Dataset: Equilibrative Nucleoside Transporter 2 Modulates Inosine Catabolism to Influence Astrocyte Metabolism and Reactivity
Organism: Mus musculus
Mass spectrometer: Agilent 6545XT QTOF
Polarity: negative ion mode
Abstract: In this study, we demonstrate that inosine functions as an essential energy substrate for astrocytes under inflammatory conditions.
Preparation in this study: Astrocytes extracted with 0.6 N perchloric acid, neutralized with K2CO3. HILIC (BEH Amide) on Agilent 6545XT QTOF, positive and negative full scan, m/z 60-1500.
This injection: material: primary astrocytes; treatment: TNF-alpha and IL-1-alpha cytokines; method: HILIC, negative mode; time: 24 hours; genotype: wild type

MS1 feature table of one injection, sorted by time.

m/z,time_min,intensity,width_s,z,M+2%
281.1,10.86,3.0e2,5,-,-
301.0,10.89,2.8e2,7,-,-
251.0,10.89,2.3e2,5,-,-
97.0,10.90,3.0e2,7,-,-
260.1,10.95,2.9e2,8,-,-
434.1,10.95,2.6e2,3,-,-
111.0,10.96,3.0e2,4,-,-
281.5,10.99,3.1e2,8,-,-
416.1,11.00,3.1e2,9,-,-
85.0,11.00,2.8e2,3,-,-
247.1,11.04,3.0e2,5,-,-
463.4,11.05,3.1e2,10,-,-
83.0,11.09,3.4e2,5,-,-
167.0,11.16,2.7e2,5,-,-
467.0,11.19,3.2e2,4,-,-
477.4,11.19,2.8e2,6,-,-
163.1,11.20,2.7e2,2,-,-
634.1,11.24,2.5e2,4,-,-
463.4,11.29,3.2e2,6,-,-
508.6,11.29,2.9e2,23,-,-
335.9,11.29,3.5e2,22,-,-
281.5,11.30,3.1e2,12,-,-
97.0,11.32,3.5e2,8,-,-
195.9,11.33,3.3e2,6,-,-
434.1,11.35,3.2e2,3,-,-
483.1,11.35,3.0e2,8,-,-
256.1,11.43,3.4e2,13,-,-
179.0,11.43,2.3e2,4,-,-
434.1,11.44,3.5e2,6,-,-
373.1,11.45,3.0e2,7,-,-
329.1,11.46,2.4e2,8,-,-
338.9,11.51,3.2e2,5,-,-
395.1,11.52,3.2e2,5,-,-
469.4,11.52,2.8e2,4,-,-
391.1,11.53,2.7e2,5,-,-
425.6,11.54,2.8e2,5,-,-
237.6,11.57,2.2e2,3,-,-
247.1,11.59,3.1e2,9,-,-
525.1,11.64,3.1e2,18,-,-
80.9,11.65,3.2e2,4,-,-
526.1,11.65,2.6e2,6,-,-
391.1,11.66,3.2e2,8,-,-
281.5,11.67,3.3e2,13,-,-
456.1,11.68,3.2e2,4,-,-
634.1,11.68,3.0e2,6,-,-
281.1,11.69,3.3e2,14,-,-
426.6,11.71,3.0e2,12,-,-
484.4,11.72,2.8e2,3,-,-
404.1,11.74,3.4e2,8,-,-
281.5,11.76,3.1e2,4,-,-
608.1,11.79,3.1e2,4,-,-
247.1,11.80,3.1e2,4,-,-
62.0,11.80,2.8e2,6,-,-
116.9,11.81,3.3e2,11,-,-
281.1,11.81,3.0e2,3,-,-
489.1,11.82,3.2e2,17,-,-
251.0,11.88,3.1e2,4,-,-
608.1,11.89,3.2e2,3,-,-
508.6,11.91,3.4e2,23,-,-
608.1,11.98,2.8e2,2,-,-
434.1,12.04,2.8e2,10,-,-
73.0,12.07,2.6e2,5,-,-
347.1,12.08,2.8e2,6,-,-
79.0,12.09,3.1e2,3,-,-
508.6,12.16,3.4e2,9,-,-
265.1,12.22,2.8e2,9,-,-
303.5,12.26,3.2e2,6,-,-
508.6,12.36,3.5e2,16,-,-
73.0,12.42,3.5e2,10,-,-
344.0,12.47,2.9e2,2,-,-
477.4,12.48,3.4e2,11,-,-
478.4,12.48,2.9e2,3,-,-
416.1,12.51,3.2e2,9,-,-
73.0,12.52,3.0e2,10,-,-
478.4,12.62,2.6e2,6,-,-
194.9,12.63,3.3e2,8,-,-
73.0,12.69,3.4e2,4,-,-
478.4,12.72,3.0e2,3,-,-
194.9,12.78,3.0e2,4,-,-
416.1,12.78,3.0e2,12,-,-
463.1,12.79,2.9e2,4,-,-
484.1,12.90,3.0e2,5,-,-
78.0,12.92,2.6e2,4,-,-
508.6,13.02,3.1e2,10,-,-
283.3,13.08,3.1e2,4,-,-
517.1,13.18,2.4e2,4,-,-
483.4,13.21,2.8e2,6,-,-
478.1,13.27,2.6e2,5,-,-
231.0,13.28,3.0e2,6,-,-
189.0,13.51,3.3e2,8,-,-
69.0,13.53,3.2e2,26,-,-
131.0,13.64,3.2e2,13,-,-
417.1,13.93,3.0e2,6,-,-
283.3,14.07,2.7e2,5,-,-
147.0,14.20,3.1e2,5,-,-
69.0,14.23,3.3e2,8,-,-
131.0,14.26,2.9e2,7,-,-
87.0,14.29,2.5e2,4,-,-
197.0,14.48,3.3e2,6,-,-
231.0,14.51,2.9e2,19,-,-
197.0,14.75,3.2e2,34,-,-
231.0,14.76,2.9e2,4,-,-
283.3,14.80,2.3e2,4,-,-
121.0,14.83,2.9e2,6,-,-
231.0,15.00,3.0e2,5,-,-
283.3,15.01,2.6e2,5,-,-
121.0,15.12,3.0e2,2,-,-
113.0,15.14,3.0e2,9,-,-
131.0,15.16,2.5e2,3,-,-
121.0,15.19,2.7e2,4,-,-
83.0,15.20,2.7e2,4,-,-
69.0,15.48,3.1e2,13,-,-
231.0,15.60,2.6e2,5,-,-
